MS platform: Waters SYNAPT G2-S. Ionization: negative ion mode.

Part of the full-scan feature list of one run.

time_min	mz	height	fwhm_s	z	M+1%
6.09	441.109	7.9e2	5	-	-
6.09	434.746	6.5e2	6	-	-
6.11	387.163	2.2e3	7	-	-
6.11	698.302	1.2e3	12	-	-
6.11	434.788	7.5e2	4	3	67
6.11	434.632	7.5e2	6	-	-
6.11	435.075	6.7e2	7	-	-
6.11	437.626	6.1e2	4	-	-
6.11	457.203	5.8e2	11	-	-
6.12	213.113	3.3e3	7	-	-
6.12	438.927	1.4e3	5	-	-
6.12	438.559	1.3e3	3	-	-
6.12	439.067	1.2e3	6	-	-
6.12	690.024	1.0e3	5	-	-
6.12	690.252	9.4e2	5	-	-
6.12	437.923	8.2e2	6	-	-
6.12	434.812	6.1e2	4	-	-
6.12	445.130	6.1e2	5	-	-
6.12	438.126	5.9e2	5	-	-
6.12	434.735	5.6e2	5	-	-
6.12	447.216	3.8e2	5	-	-
6.14	438.046	9.9e2	6	-	-
6.14	439.102	8.8e2	4	-	-
6.14	439.039	8.7e2	4	-	-
6.14	909.334	8.7e2	8	-	-
6.14	690.277	8.6e2	5	-	-
6.14	438.511	8.1e2	5	-	-
6.14	909.730	7.6e2	4	-	-
6.14	438.992	7.3e2	6	-	-
6.14	437.880	7.0e2	5	3	84
6.14	439.287	6.9e2	5	-	-
6.14	437.745	6.9e2	6	-	-
6.14	690.060	6.7e2	4	-	-
6.14	439.131	6.5e2	7	-	-
6.14	438.681	6.0e2	6	-	-
6.16	475.083	3.0e3	6	-	-
6.16	439.119	9.7e2	4	-	-
6.16	439.172	9.4e2	7	-	-
6.16	438.071	8.1e2	5	-	-
6.16	909.596	5.9e2	4	3	119
6.16	445.169	5.8e2	10	-	-
6.18	439.192	7.4e2	5	-	-
6.19	698.803	8.2e2	7	-	-
6.19	388.202	6.4e2	5	-	-
6.21	431.226	2.0e3	5	-	-
6.21	381.156	2.0e3	5	-	-
6.21	257.081	1.5e3	7	-	-
6.23	375.199	1.1e3	5	-	-
6.23	299.055	4.1e2	8	-	-
6.26	401.178	2.5e3	6	-	-
6.26	361.148	2.3e3	10	-	-
6.26	419.225	1.8e3	6	-	-
6.26	489.063	1.3e3	7	-	-
6.26	201.023	6.8e2	9	-	-
6.26	404.993	5.3e2	12	-	-
6.26	379.010	4.7e2	8	-	-
6.27	392.132	8.1e2	5	-	-
6.29	241.086	3.7e3	12	1	15
6.29	255.160	1.2e3	6	-	-
6.29	413.179	8.2e2	11	-	-
6.29	660.114	6.7e2	10	-	-
6.29	445.241	5.6e2	5	-	-
6.29	119.050	4.4e2	12	-	-
6.29	344.028	4.3e2	10	-	-
6.29	419.009	3.3e2	8	-	-
6.31	164.084	3.6e3	3	-	-
6.31	113.024	2.7e3	8	-	-
6.31	371.131	1.5e3	4	-	-
6.31	121.029	1.1e3	11	-	-
6.31	643.088	9.1e2	8	-	-
6.31	352.120	6.3e2	4	-	-
6.31	321.626	6.1e2	7	-	-
6.31	321.668	5.3e2	6	-	-
6.31	291.090	3.6e2	19	-	-
6.31	147.045	3.3e2	12	-	-
6.31	321.689	3.0e2	7	-	-
6.31	400.998	2.8e2	8	-	-
6.32	393.062	2.9e3	6	1	13
6.32	665.070	2.6e3	9	1	30
6.32	263.004	2.5e3	10	-	-
6.32	423.125	1.6e3	6	-	-
6.32	495.220	1.1e3	8	1	35
6.32	271.154	1.1e3	10	-	-
6.32	135.045	1.0e3	10	-	-
6.32	324.053	6.3e2	12	-	-
6.32	358.999	4.8e2	9	-	-
6.32	681.045	4.8e2	5	-	-
6.34	285.076	3.6e3	3	-	-
6.34	343.024	2.4e3	11	-	-
6.34	440.990	2.1e3	11	1	15
6.34	783.149	1.8e3	3	-	-
6.34	525.229	1.7e3	8	1	38
6.34	292.121	1.7e3	4	-	-
6.34	214.144	1.1e3	5	-	-
6.34	375.199	1.1e3	5	-	-
6.34	474.072	9.1e2	3	-	-
6.34	497.201	4.6e2	11	-	-
6.36	200.129	2.8e3	4	-	-
6.36	175.025	2.6e3	7	-	-
6.36	282.134	1.7e3	3	-	-
6.36	329.159	1.5e3	4	-	-
6.36	297.170	1.5e3	9	-	-
6.36	389.029	6.9e2	9	-	-
6.36	433.204	4.7e2	8	-	-
6.36	407.132	3.1e2	5	-	-
6.36	386.186	2.4e2	9	-	-
6.38	377.068	3.3e3	8	1	22
6.38	245.012	2.5e3	11	-	-
6.38	304.120	2.0e3	6	-	-
6.38	215.128	1.7e3	5	-	-
6.38	199.996	1.2e3	15	-	-
6.38	348.147	9.8e2	8	-	-
6.38	162.023	8.2e2	10	-	-
6.38	319.048	7.7e2	14	-	-
6.38	359.169	6.4e2	7	-	-
6.38	299.186	5.0e2	16	-	-
6.38	399.200	4.8e2	30	-	-
6.38	240.124	4.0e2	7	-	-
6.39	472.251	4.3e3	5	-	-
6.39	429.174	7.1e2	15	-	-
6.41	149.061	1.8e3	11	-	-
6.41	457.205	1.3e3	6	-	-
6.41	249.115	9.9e2	8	-	-
6.41	163.040	8.9e2	6	-	-
6.41	235.133	5.5e2	9	-	-
6.41	418.221	3.6e2	8	-	-
6.41	392.136	3.6e2	7	-	-
6.44	358.130	3.6e3	5	-	-
6.44	161.100	2.8e3	4	-	-
6.44	512.265	2.2e3	6	1	24
6.44	364.178	2.2e3	5	-	-
6.44	470.183	1.7e3	4	1	29
6.44	270.170	1.1e3	4	-	-
6.44	389.215	8.0e2	5	-	-
6.44	367.174	7.7e2	11	-	-
6.44	378.156	7.2e2	15	-	-
6.44	310.166	5.4e2	10	-	-
6.44	165.056	5.2e2	10	-	-
6.44	274.111	5.2e2	13	-	-
6.44	367.212	3.7e2	35	-	-
6.46	329.159	3.7e3	5	-	-
6.46	267.029	2.7e3	3	-	-
6.46	475.082	1.0e3	6	-	-
6.46	258.170	9.3e2	11	-	-
6.46	224.093	5.6e2	5	-	-
6.46	359.160	5.5e2	10	-	-
6.46	426.159	4.7e2	5	-	-
6.46	485.233	3.7e2	7	-	-
6.46	387.101	3.7e2	5	-	-
6.47	212.129	3.3e3	4	-	-
6.47	267.123	1.1e3	4	-	-
6.47	388.177	1.0e3	7	-	-
6.47	468.949	3.6e2	11	-	-
6.47	441.084	3.3e2	13	-	-
6.47	217.017	3.2e2	21	-	-
6.47	337.085	3.2e2	5	-	-
6.49	413.215	4.3e3	4	1	22
6.49	427.194	2.8e3	6	1	20
6.49	529.132	1.3e3	4	-	-
6.49	307.030	8.0e2	10	-	-
6.49	284.149	4.9e2	6	-	-
6.49	318.136	4.0e2	12	-	-
6.51	222.113	2.1e3	4	-	-
6.51	719.308	1.8e3	5	2	124
6.51	345.147	1.6e3	4	-	-
6.51	411.199	1.2e3	7	1	27
6.51	226.018	5.2e2	11	-	-
6.51	290.999	5.1e2	10	-	-
6.51	237.112	4.1e2	7	-	-
6.51	439.192	3.9e2	17	-	-
6.51	465.212	3.6e2	11	-	-
6.51	317.142	3.4e2	11	-	-
6.51	320.152	3.3e2	22	-	-
6.51	973.178	2.6e2	11	-	-
6.52	255.159	1.0e3	10	-	-
6.52	285.039	6.4e2	10	-	-
6.52	196.098	6.2e2	6	-	-
6.52	386.161	6.0e2	4	-	-
6.52	339.047	4.7e2	5	-	-
6.52	473.274	3.9e2	7	-	-
6.52	204.030	2.6e2	17	-	-
6.52	394.031	2.5e2	6	-	-
6.54	256.155	3.5e3	4	-	-
6.54	201.113	1.3e3	4	-	-
6.54	248.128	1.3e3	7	-	-
6.54	475.085	1.2e3	6	-	-
6.54	295.155	1.2e3	6	-	-
6.54	449.106	9.3e2	8	-	-
6.54	349.200	9.3e2	4	-	-
6.54	468.191	8.4e2	3	-	-
6.54	313.164	6.5e2	19	-	-
6.54	281.176	5.0e2	7	-	-
6.54	536.247	4.8e2	11	-	-
6.54	315.181	3.8e2	8	-	-
6.54	216.909	3.4e2	24	-	-
6.54	285.170	3.3e2	12	-	-
6.54	390.194	3.2e2	11	-	-
6.54	445.240	2.8e2	19	-	-
6.54	239.130	2.7e2	8	-	-
6.56	369.120	1.7e3	5	-	-
